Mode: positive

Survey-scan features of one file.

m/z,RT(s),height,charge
221.078,451,3.7e1,-
141.956,452,5.2e1,-
126.967,453,2.9e1,-
141.982,454,3.5e1,-
227.122,457,6.3e1,-
141.958,457,6.0e1,-
114.958,457,4.6e1,-
391.278,460,2.7e1,-
291.208,460,3.1e1,-
135.926,460,2.5e1,-
313.192,461,3.7e1,-
186.974,461,7.4e1,-
142.983,461,3.8e1,-
119.958,461,3.4e1,-
112.957,464,2.4e1,-
140.994,464,7.6e1,-
185.920,464,2.3e1,-
103.963,465,2.4e1,-
141.985,465,3.0e1,-
108.514,465,2.8e1,-
135.970,466,2.9e1,-
135.924,466,2.7e1,-
156.988,466,3.0e1,-
128.950,467,3.3e1,-
116.960,467,2.7e1,-
100.956,468,3.5e1,-
133.930,468,3.7e1,-
187.923,468,3.4e1,-
297.077,468,3.3e1,-
149.022,470,5.4e1,-
111.516,470,2.9e1,-
101.068,470,2.8e1,-
313.901,470,2.5e1,-
139.986,471,6.9e1,-
174.958,471,2.5e1,-
100.959,471,3.6e1,-
108.906,471,2.5e1,-
153.958,472,2.4e1,-
140.995,473,7.0e1,-
111.519,473,4.1e1,-
101.506,473,9.8e1,-
243.879,473,2.5e1,-
281.044,474,2.8e1,-
108.963,475,2.8e1,-
158.961,475,7.7e1,-
135.971,475,2.3e1,-
140.990,476,9.7e1,-
130.965,476,2.4e1,-
102.128,477,2.3e1,-
142.987,478,4.7e1,-
100.956,478,3.8e1,-
106.906,478,3.0e1,-
156.989,480,2.8e1,-
178.988,481,5.7e1,1
243.881,481,3.1e1,-
102.504,483,2.6e1,-
141.955,483,5.1e1,-
408.987,483,2.3e1,-
102.091,484,2.8e1,-
186.975,485,7.7e1,-
133.973,485,6.5e1,-
177.051,485,5.2e1,-
135.969,485,3.0e1,-
106.903,486,2.5e1,-
141.981,488,3.3e1,-
101.071,488,3.4e1,-
156.989,488,3.1e1,-
313.898,488,2.4e1,-
187.924,489,3.2e1,-
174.955,489,2.8e1,-
177.054,490,5.7e1,-
443.264,490,3.6e1,-
443.254,491,3.7e1,-
243.885,491,3.3e1,-
135.926,491,2.9e1,-
126.965,491,2.5e1,-
481.234,492,6.0e1,-
142.988,492,4.6e1,-
182.962,493,6.6e1,-
101.070,493,3.1e1,-
156.987,493,3.2e1,-
297.076,494,3.1e1,-
228.192,495,5.1e1,-
133.932,495,2.4e1,-
140.988,496,9.5e1,-
108.961,496,3.8e1,-
133.927,496,3.0e1,-
116.960,496,2.6e1,-
158.152,497,3.1e1,-
181.119,497,7.5e1,-
236.090,498,6.4e1,-
142.986,498,5.3e1,-
187.920,498,3.0e1,-
336.022,498,4.2e1,-
339.995,499,3.7e1,-
341.990,499,3.5e1,-
256.080,499,3.0e1,-
235.098,500,8.9e1,-
128.949,500,2.4e1,-
140.994,500,8.9e1,-
177.050,501,5.1e1,-
112.515,501,2.3e1,-
141.986,501,2.9e1,-
153.957,502,2.7e1,-
313.899,502,2.5e1,-
174.957,502,2.5e1,-
281.169,503,6.5e1,-
124.960,503,2.7e1,-
243.879,503,2.6e1,-
133.930,503,3.4e1,-
116.964,503,3.0e1,-
151.093,503,2.3e1,-
178.989,505,5.6e1,-
140.990,506,9.8e1,-
297.078,506,3.3e1,-
116.968,506,2.4e1,-
243.883,506,3.9e1,-
187.924,506,3.1e1,-
185.922,506,2.7e1,-
186.977,507,7.8e1,-
141.982,507,3.1e1,-
106.906,508,3.0e1,-
135.969,508,2.9e1,-
137.963,509,6.4e1,-
126.966,509,2.7e1,-
130.966,509,2.4e1,-
140.994,510,8.4e1,-
139.985,511,6.1e1,-
133.929,512,3.5e1,-
141.986,512,3.4e1,-
221.170,513,2.3e1,-
135.929,516,2.5e1,-
182.960,517,6.5e1,-
108.908,517,2.9e1,-
153.959,517,2.5e1,-
156.990,518,2.9e1,-
243.881,518,4.2e1,-
100.957,518,3.6e1,-
220.167,519,8.2e1,-
174.954,519,2.7e1,-
116.970,519,2.4e1,-
297.079,520,2.7e1,-
186.973,521,7.3e1,1
102.090,521,2.6e1,-
391.280,521,2.4e1,-
141.955,522,3.6e1,-
313.898,522,2.5e1,-
128.949,522,2.4e1,-
111.519,523,5.5e1,-
108.514,523,3.1e1,-
113.013,523,2.5e1,-
124.959,523,2.5e1,-
488.654,524,2.9e1,-
112.515,525,2.7e1,-
178.987,525,4.5e1,-
141.985,525,2.8e1,-
102.093,525,2.6e1,-
106.906,525,2.6e1,-
135.925,525,2.4e1,-
124.963,526,2.6e1,-
140.953,526,9.1e1,-
288.285,527,6.4e1,-
174.957,527,2.6e1,-
187.920,528,3.9e1,-
142.991,528,3.4e1,-
100.960,528,3.3e1,-
174.954,528,2.5e1,-
141.958,529,4.3e1,-
158.959,530,5.5e1,-
178.988,530,4.9e1,-
101.071,530,3.2e1,-
100.958,530,3.0e1,-
156.986,530,2.8e1,-
153.959,531,2.7e1,-
108.515,534,2.6e1,-
186.978,534,8.4e1,-
281.046,535,3.0e1,-
391.278,535,2.7e1,-
184.923,536,2.3e1,-
125.962,537,5.1e1,-
141.955,538,4.5e1,-
108.907,539,2.7e1,-
101.071,540,4.2e1,-
135.968,540,2.6e1,-
149.022,541,1.0e2,-
142.989,541,4.2e1,-
289.286,541,3.2e1,-
153.956,541,2.6e1,-
125.964,542,5.2e1,-
243.883,542,4.4e1,-
187.924,542,3.9e1,-
156.987,543,3.7e1,-
141.985,543,3.3e1,-
185.922,543,2.6e1,-
106.907,543,3.1e1,-
114.959,544,3.8e1,-
174.958,544,2.4e1,-
149.931,544,9.7e1,-
481.662,544,9.6e1,2
277.177,544,2.6e1,-
